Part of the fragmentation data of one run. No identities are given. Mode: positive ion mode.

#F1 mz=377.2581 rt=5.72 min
m/z	157.080	183.096	194.091	195.098	197.113	209.115	210.120	222.125	223.133	234.126	235.133	236.136	249.148	250.157	251.164	252.164	375.297	377.258
Relative	0.378	0.144	0.135	0.285	0.222	0.362	0.200	0.149	0.334	0.207	0.688	0.193	0.707	1.000	0.736	0.183	0.930	0.913

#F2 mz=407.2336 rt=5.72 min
m/z	105.044	109.074	121.076	133.079	143.062	147.094	157.079	173.075	209.120	247.156	249.155	263.134	269.067	285.061	375.291	389.224	391.113	407.234
Relative	0.048	0.051	0.092	0.048	0.070	0.071	0.058	0.088	0.050	0.062	0.056	0.045	0.073	0.046	0.070	0.048	0.051	1.000

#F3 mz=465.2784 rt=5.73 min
m/z	130.060	135.091	147.096	151.090	158.059	159.095	174.057	186.057	188.073	223.050	233.139	269.067	301.208	407.228	431.235	445.262	447.283	463.272
Relative	0.083	0.092	0.119	0.080	0.333	0.092	0.097	0.369	0.104	0.099	0.383	0.076	0.083	0.090	0.176	0.080	0.205	1.000

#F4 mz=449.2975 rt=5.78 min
m/z	81.042	121.075	135.095	143.057	147.095	149.109	151.088	155.122	159.096	171.103	175.091	180.083	231.121	313.191	337.267	382.303	447.283	449.297
Relative	0.025	0.023	0.016	0.015	0.024	0.020	0.016	0.015	0.022	0.014	0.023	0.014	0.016	0.032	0.019	0.015	0.250	1.000

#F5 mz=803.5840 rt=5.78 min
m/z	331.215	377.258	405.129	431.239	433.213	433.253	447.252	447.283	449.298	450.299	451.315	453.332	454.329	491.364	493.284	497.279	498.291	801.472
Relative	0.532	0.448	0.190	0.150	0.184	0.320	0.139	0.182	1.000	0.390	0.238	0.189	0.108	0.132	0.143	0.147	0.100	0.117

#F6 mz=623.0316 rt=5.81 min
m/z	331.943	351.951	393.963	413.969	415.966	455.982	457.982	475.989	477.985	478.986	540.004	541.010	558.014	623.032
Relative	0.097	0.067	0.166	0.126	0.111	0.187	0.060	0.168	0.301	0.044	0.862	0.091	0.299	1.000

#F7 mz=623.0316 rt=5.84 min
m/z	287.934	289.930	290.914	331.943	351.950	352.934	393.963	413.971	415.969	455.981	457.977	475.989	477.984	540.004	541.007	558.017	623.030
Relative	0.043	0.056	0.045	0.079	0.052	0.040	0.164	0.102	0.120	0.140	0.050	0.195	0.343	0.895	0.073	0.255	1.000

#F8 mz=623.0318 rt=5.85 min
m/z	125.968	269.925	289.931	331.946	333.938	351.951	353.950	393.964	413.970	415.966	455.983	457.980	475.988	477.986	540.004	541.006	558.014	623.032
Relative	0.052	0.041	0.066	0.097	0.040	0.076	0.051	0.213	0.125	0.120	0.156	0.059	0.206	0.323	0.905	0.086	0.288	1.000

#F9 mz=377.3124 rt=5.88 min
m/z	107.060	121.075	142.055	149.110	157.080	158.083	159.096	160.100	171.097	183.097	197.114	209.115	211.132	237.150	251.165	252.172	253.180	377.312
Relative	0.062	0.050	0.097	0.107	1.000	0.135	0.604	0.066	0.105	0.062	0.079	0.041	0.057	0.045	0.074	0.067	0.084	0.690

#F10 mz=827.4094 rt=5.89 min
m/z	85.036	127.014	271.105	313.154	407.288	411.234	437.246	438.247	439.262	440.267	441.250	443.232	725.339	726.346	767.383	768.387	825.497	827.407
Relative	0.023	0.012	0.013	0.013	0.016	0.015	0.027	0.012	0.070	0.016	0.010	0.017	0.064	0.021	0.035	0.013	0.009	1.000

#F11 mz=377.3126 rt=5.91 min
m/z	95.057	107.058	109.075	149.111	155.064	157.080	158.084	159.096	160.100	171.097	195.097	209.115	235.131	249.147	250.156	251.164	375.300	377.312
Relative	0.150	0.150	0.126	0.172	0.185	1.000	0.180	0.485	0.119	0.176	0.145	0.187	0.245	0.248	0.242	0.193	0.286	0.730

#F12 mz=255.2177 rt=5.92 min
m/z	69.042	81.042	83.055	91.026	93.042	95.058	97.074	107.059	121.077	133.078	135.093	149.111	163.128	165.051	211.062	212.223	227.052	242.046
Relative	0.317	0.281	0.363	0.249	0.388	0.238	0.235	0.868	0.302	0.253	0.377	0.253	0.242	0.320	1.000	0.356	0.466	0.242

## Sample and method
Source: Pycnoporellus fulgens
Acquired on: impact HD
Run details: extract: methanol; material: mushroom fruiting body tissue; setting: wild collected, mushroom festival, rural
Dataset: Mount Pisgah Mushrooms 2019 Samples
